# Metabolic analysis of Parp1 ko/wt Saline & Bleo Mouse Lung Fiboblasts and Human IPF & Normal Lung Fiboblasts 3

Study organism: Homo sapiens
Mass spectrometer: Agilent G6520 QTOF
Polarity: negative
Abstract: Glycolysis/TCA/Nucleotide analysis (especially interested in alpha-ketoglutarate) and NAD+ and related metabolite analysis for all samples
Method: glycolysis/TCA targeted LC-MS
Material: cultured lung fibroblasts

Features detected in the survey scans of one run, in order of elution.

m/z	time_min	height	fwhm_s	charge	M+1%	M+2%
347.010	2.32	7.1e2	15	-	-	-
388.820	2.32	7.1e2	33	-	-	-
116.073	2.32	6.2e2	9	-	-	-
348.273	2.32	5.6e2	8	-	-	-
165.978	2.33	8.2e2	11	-	-	-
415.306	2.33	7.8e2	5	-	-	-
722.664	2.33	5.7e2	19	-	-	-
269.245	2.35	9.2e2	20	-	-	-
241.104	2.35	8.2e2	20	-	-	-
465.314	2.35	6.1e2	9	-	-	-
91.022	2.37	1.5e3	18	-	-	-
243.175	2.37	1.2e3	11	-	-	-
152.931	2.38	1.1e3	10	-	-	-
1034.990	2.38	9.5e2	37	-	-	-
221.153	2.38	8.0e2	10	-	-	-
185.151	2.38	7.6e2	12	-	-	-
178.086	2.38	6.4e2	29	-	-	-
279.232	2.38	6.3e2	8	-	-	-
183.004	2.40	1.2e3	32	-	-	-
134.895	2.40	8.2e2	12	-	-	-
828.986	2.40	8.1e2	16	-	-	-
289.093	2.40	5.7e2	8	-	-	-
315.077	2.42	1.5e3	21	-	-	-
219.173	2.42	7.3e2	6	-	-	-
197.069	2.42	6.8e2	15	-	-	-
451.317	2.42	6.1e2	20	-	-	-
390.816	2.42	5.8e2	16	-	-	-
422.146	2.43	1.4e3	26	-	-	-
275.130	2.43	5.7e2	6	-	-	-
422.141	2.45	1.3e3	17	-	-	-
125.045	2.47	9.5e2	15	-	-	-
654.557	2.47	5.8e2	7	-	-	-
1036.063	2.47	5.7e2	12	-	-	-
656.573	2.48	1.5e3	15	1	47	39
176.989	2.48	1.4e3	20	-	-	-
481.963	2.48	1.2e3	13	-	-	-
388.827	2.48	9.9e2	10	-	-	-
882.992	2.48	6.7e2	19	-	-	-
201.037	2.48	6.4e2	21	-	-	-
1046.004	2.50	1.5e3	35	-	-	-
152.930	2.50	1.4e3	15	-	-	-
357.930	2.50	1.4e3	22	-	-	-
1008.000	2.50	1.3e3	52	-	-	-
884.007	2.50	1.1e3	30	-	-	-
305.247	2.50	1.1e3	22	-	-	-
603.956	2.50	1.0e3	32	-	-	-
303.231	2.50	1.0e3	31	-	-	-
845.569	2.50	9.7e2	6	-	-	-
840.003	2.50	9.4e2	12	-	-	-
249.033	2.50	8.7e2	8	-	-	-
415.249	2.50	6.9e2	6	-	-	-
692.967	2.50	6.0e2	10	-	-	-
683.589	2.52	1.4e3	37	-	-	-
822.570	2.52	1.3e3	10	1	54	-
116.927	2.52	1.2e3	9	-	-	-
390.826	2.52	9.4e2	6	-	-	-
819.560	2.52	9.1e2	4	-	-	-
424.791	2.52	7.1e2	7	-	-	-
158.081	2.52	5.9e2	27	-	-	-
796.021	2.53	1.5e3	24	1	30	-
283.050	2.53	1.4e3	18	-	-	-
461.226	2.53	1.1e3	7	-	-	-
593.975	2.53	1.0e3	26	-	-	-
843.556	2.53	1.0e3	7	-	-	-
700.621	2.53	9.8e2	9	-	-	-
373.102	2.53	9.5e2	6	-	-	-
781.556	2.53	9.4e2	10	-	-	-
814.523	2.53	8.2e2	11	-	-	-
503.964	2.53	8.2e2	16	-	-	-
741.518	2.53	8.1e2	7	-	-	-
779.548	2.53	6.0e2	7	-	-	-
831.585	2.53	6.0e2	9	-	-	-
679.510	2.53	5.7e2	9	-	-	-
1006.988	2.53	5.7e2	17	-	-	-
800.535	2.55	1.0e3	10	-	-	-
469.943	2.55	9.2e2	15	-	-	-
322.188	2.55	8.8e2	8	-	-	-
687.542	2.55	7.5e2	11	-	-	-
558.325	2.57	1.5e3	13	-	-	-
125.037	2.57	1.3e3	15	-	-	-
461.231	2.57	1.0e3	14	-	-	-
528.289	2.57	1.0e3	11	1	43	-
388.155	2.57	6.1e2	11	-	-	-
826.585	2.58	1.1e3	8	-	-	-
283.116	2.58	9.9e2	7	-	-	-
935.964	2.58	7.9e2	8	-	-	-
377.157	2.58	7.4e2	15	-	-	-
351.201	2.58	7.3e2	5	-	-	-
348.274	2.58	7.2e2	6	-	-	-
804.594	2.60	1.6e3	8	1	58	-
846.636	2.60	1.4e3	10	-	-	-
840.576	2.60	1.4e3	7	-	-	-
582.372	2.60	1.4e3	10	-	-	-
852.609	2.60	1.2e3	9	1	57	56
842.588	2.60	1.2e3	6	-	-	-
552.331	2.60	1.2e3	10	1	45	-
978.975	2.60	1.1e3	165	-	-	-
516.318	2.60	1.1e3	15	-	-	-
999.015	2.60	1.1e3	33	-	-	-
305.244	2.60	8.4e2	8	-	-	-
602.339	2.60	8.1e2	9	-	-	-
759.569	2.60	7.8e2	7	-	-	-
578.322	2.60	7.4e2	5	-	-	-
850.598	2.60	6.2e2	10	-	-	-
568.371	2.60	5.7e2	5	-	-	-
733.538	2.60	5.6e2	9	-	-	-
866.592	2.61	9.9e2	8	1	53	-
758.567	2.61	9.3e2	5	-	-	-
117.032	2.61	9.0e2	12	-	-	-
544.335	2.61	8.2e2	7	-	-	-
197.066	2.61	5.8e2	12	-	-	-
538.347	2.61	5.7e2	8	-	-	-
871.677	2.61	5.7e2	7	-	-	-
92.927	2.61	5.6e2	55	-	-	-
868.603	2.63	9.1e2	7	-	-	-
347.009	2.63	8.9e2	12	-	-	-
356.102	2.65	1.5e3	10	-	-	-
332.057	2.65	1.1e3	17	-	-	-
741.527	2.65	8.2e2	16	-	-	-
152.038	2.65	6.4e2	11	-	-	-
581.361	2.65	6.0e2	10	-	-	-
366.142	2.66	1.5e3	14	-	-	-
700.527	2.66	1.1e3	21	-	-	-
150.001	2.66	1.1e3	11	-	-	-
183.074	2.66	1.1e3	6	-	-	-
760.526	2.66	1.0e3	10	-	-	-
396.154	2.66	9.3e2	7	-	-	-
116.074	2.66	6.8e2	8	-	-	-
242.089	2.66	6.6e2	10	-	-	-
714.506	2.68	1.5e3	18	1	51	-
744.548	2.68	1.3e3	28	-	-	-
305.109	2.68	8.4e2	14	-	-	-
154.948	2.70	9.2e2	8	-	-	-
722.665	2.70	8.0e2	10	-	-	-
789.528	2.70	7.9e2	9	-	-	-
1036.069	2.70	5.9e2	19	-	-	-
726.536	2.71	1.1e3	18	-	-	-
154.945	2.71	1.0e3	30	-	-	-
269.248	2.71	8.0e2	15	-	-	-
820.581	2.71	5.6e2	10	-	-	-
223.022	2.73	1.1e3	32	-	-	-
743.544	2.73	1.1e3	25	-	-	-
264.159	2.73	1.1e3	20	-	-	-
177.042	2.73	7.4e2	12	-	-	-
225.079	2.73	7.4e2	23	-	-	-
828.994	2.75	6.4e2	13	-	-	-
727.549	2.75	6.1e2	23	-	-	-
572.480	2.78	1.2e3	17	-	-	-
473.219	2.78	7.7e2	17	-	-	-
130.087	2.80	1.0e3	8	-	-	-
283.050	2.80	9.3e2	23	-	-	-
728.537	2.80	7.5e2	18	-	-	-
137.036	2.80	6.9e2	9	-	-	-
1005.010	2.80	6.3e2	32	-	-	-
403.109	2.80	5.6e2	13	-	-	-
433.124	2.81	1.2e3	16	-	-	-
437.292	2.81	6.2e2	11	-	-	-
421.139	2.83	9.4e2	16	-	-	-
287.094	2.83	8.6e2	15	-	-	-
682.587	2.83	8.5e2	26	-	-	-
124.044	2.83	6.4e2	7	-	-	-
165.040	2.83	5.8e2	12	-	-	-
698.620	2.85	1.4e3	36	1	40	-
717.526	2.85	9.0e2	28	-	-	-
112.051	2.85	8.9e2	31	-	-	-
722.666	2.85	8.0e2	12	-	-	-
269.078	2.85	6.4e2	6	-	-	-
709.942	2.86	7.9e2	44	-	-	-
340.991	2.86	7.8e2	32	-	-	-
745.553	2.86	6.4e2	22	-	-	-
701.525	2.86	6.3e2	24	-	-	-
469.945	2.86	5.9e2	77	-	-	-
722.654	2.88	5.7e2	17	1	60	-
1008.013	2.90	1.1e3	13	-	-	-
174.992	2.90	9.0e2	23	-	-	-
699.628	2.90	7.7e2	8	-	-	-
152.930	2.90	6.9e2	27	-	-	-
293.177	2.90	6.4e2	16	-	-	-
989.008	2.90	5.7e2	10	-	-	-
794.550	2.91	8.8e2	4	-	-	-
305.053	2.93	1.2e3	6	-	-	-
143.032	2.93	8.0e2	11	-	-	-
301.106	2.93	7.1e2	20	-	-	-
304.064	2.95	1.2e3	13	-	-	-
199.168	2.95	9.8e2	31	-	-	-
868.002	2.95	5.9e2	9	-	-	-
208.070	2.96	1.3e3	64	-	-	-
737.533	2.96	1.1e3	16	-	-	-
357.089	2.96	9.8e2	20	-	-	-
700.617	2.96	7.9e2	17	-	-	-
531.201	2.96	7.0e2	28	-	-	-
1062.018	2.98	8.9e2	75	-	-	-
242.174	2.98	7.9e2	7	-	-	-
137.034	2.98	7.9e2	6	-	-	-
776.562	2.98	7.1e2	8	-	-	-
304.061	3.00	1.4e3	17	-	-	-
463.127	3.00	8.5e2	8	-	-	-
867.000	3.00	6.4e2	23	-	-	-
218.031	3.01	9.1e2	17	-	-	-
181.007	3.01	8.1e2	16	-	-	-
